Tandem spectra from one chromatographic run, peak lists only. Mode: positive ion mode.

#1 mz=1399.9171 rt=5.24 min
223.1505(1) 513.3426(1) 709.4549(2) 710.4562(1) 713.4489(3)
714.4548(1) 1395.8951(1) 1396.8958(1) 1397.8942(2) 1399.9161(100)

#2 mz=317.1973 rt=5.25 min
79.0192(6) 81.0361(10) 91.0205(5) 93.0388(8) 105.0385(10)
107.0545(16) 109.0700(6) 117.0404(13) 119.0574(15) 129.0424(8)
131.0570(7) 133.0742(10) 135.0521(7) 144.0683(6) 145.0764(17)
147.0558(9) 155.0604(13) 157.0770(9) 159.0918(9) 161.0700(9)
169.0801(5) 171.0975(6) 173.0740(7) 223.0494(6) 226.0220(6)
253.1817(5) 298.2974(8) 317.1967(100)

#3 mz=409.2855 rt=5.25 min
95.0546(1) 107.0553(1) 133.0777(1) 135.0544(1) 156.0434(1)
159.0921(1) 182.0194(2) 195.0802(1) 211.0748(1) 221.0639(1)
237.1323(2) 247.0687(1) 259.0628(1) 265.2332(1) 268.1027(4)
287.1153(1) 309.1186(1) 309.1947(1) 321.2026(1) 351.1748(2)
367.1485(1) 367.2359(9) 368.2468(1) 369.1833(1) 406.2570(33)
407.2640(29) 407.3534(1) 409.2850(100)

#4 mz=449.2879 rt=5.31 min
105.0389(1) 131.0595(1) 136.0345(2) 152.0435(6) 153.0434(1)
157.0737(1) 301.1652(2) 320.2053(1) 332.2491(1) 351.1712(1)
357.2233(1) 359.1793(1) 369.1872(1) 384.2284(1) 401.2229(11)
402.2255(2) 403.2244(1) 417.2142(1) 421.2972(2) 422.2919(1)
431.2833(1) 446.2518(1) 446.3790(8) 447.2355(1) 447.2792(2)
447.3823(3) 449.2909(100)

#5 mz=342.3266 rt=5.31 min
79.0201(8) 91.0233(7) 95.0542(10) 105.0030(13) 105.0397(7)
107.0552(19) 109.0716(9) 111.0523(12) 121.0723(18) 125.0683(7)
129.0425(15) 131.0594(14) 135.0896(12) 139.0844(12) 145.0780(6)
149.1061(11) 157.0787(9) 163.0507(8) 163.1248(7) 167.1211(6)
191.1587(9) 195.1538(6) 247.2249(28) 265.2363(13) 296.3208(7)
340.1881(6) 340.2899(20) 342.3261(100)

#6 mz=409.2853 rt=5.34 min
84.0466(4) 93.0376(1) 102.0240(2) 107.0554(2) 111.0605(7)
121.0736(2) 128.0421(3) 130.0588(9) 153.1093(2) 163.1248(2)
182.0207(2) 193.0633(4) 211.0748(17) 212.0766(3) 219.1930(2)
247.2220(1) 254.2359(2) 268.1024(2) 339.2138(3) 343.2158(2)
357.2188(2) 367.2367(16) 383.3165(5) 384.2342(4) 391.2388(2)
407.2642(4) 407.3609(2) 409.2853(100)

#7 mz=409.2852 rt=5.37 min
81.0355(3) 109.0732(5) 111.0644(4) 121.0720(4) 124.9936(3)
130.0592(3) 138.0635(3) 149.1066(3) 159.0911(5) 169.0790(3)
193.0619(4) 211.0741(11) 247.1171(3) 254.2371(4) 321.1990(9)
323.1719(5) 339.2090(24) 343.2117(4) 357.2241(6) 366.2225(9)
367.2345(15) 372.2386(5) 373.2341(4) 384.2348(41) 385.2421(5)
407.2690(3) 407.3104(4) 409.2853(100)

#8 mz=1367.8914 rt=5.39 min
677.4213(3) 678.4252(1) 713.4510(3) 714.4515(1) 877.5319(1)
1365.8739(1) 1367.8901(100)

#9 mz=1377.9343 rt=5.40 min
183.1177(15) 191.1221(9) 223.1512(73) 251.1122(11) 263.1859(37)
267.2176(11) 269.1243(18) 333.1951(15) 351.2798(10) 373.2298(15)
373.2666(10) 391.2389(18) 405.2585(9) 423.2690(11) 555.3652(10)
569.3830(12) 587.3923(27) 601.4088(11) 605.4056(16) 619.4207(23)
637.4321(18) 655.4429(23) 656.4460(11) 673.4531(100) 674.4558(43)
675.4622(11) 687.4675(16) 691.4659(12)

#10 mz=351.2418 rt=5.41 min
79.0190(5) 91.0228(6) 93.0350(3) 105.0403(5) 107.0545(5)
119.0570(9) 121.0717(4) 133.0739(4) 135.0909(5) 137.0326(4)
145.0761(5) 155.0645(4) 159.0944(5) 161.0746(3) 193.0807(3)
197.1124(4) 203.1058(5) 213.0198(3) 255.1546(3) 307.1746(4)
309.1635(5) 327.1735(5) 331.1366(3) 334.3069(4) 337.1996(3)
349.1933(4) 349.2292(10) 351.2411(100)

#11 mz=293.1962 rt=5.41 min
67.0165(16) 79.0197(28) 80.9988(27) 81.0359(31) 83.0135(19)
91.0212(27) 93.0373(37) 95.0166(50) 95.0541(23) 105.0395(100)
107.0545(42) 109.0386(14) 117.0414(59) 119.0552(27) 125.0657(15)
129.0417(21) 131.0586(60) 133.0748(41) 143.0603(16) 145.0758(35)
147.0544(13) 147.0908(30) 151.0890(29) 159.0930(31) 161.1087(24)
165.1028(32) 179.1185(15) 277.2028(38)

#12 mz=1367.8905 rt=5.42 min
223.1498(1) 224.1553(1) 245.1764(1) 267.2135(1) 353.2540(1)
363.1817(1) 430.3074(1) 481.3062(1) 677.4222(1) 695.4516(1)
713.4515(1) 931.3098(1) 1071.6459(1) 1365.8827(2) 1367.8907(100)

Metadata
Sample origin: Rivulariaceae (cyanobacteria)
Acquired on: maXis
Sample: method: C18 reversed phase LC-MS/MS, maXis Q-TOF, ESI; extract: crude extract
Data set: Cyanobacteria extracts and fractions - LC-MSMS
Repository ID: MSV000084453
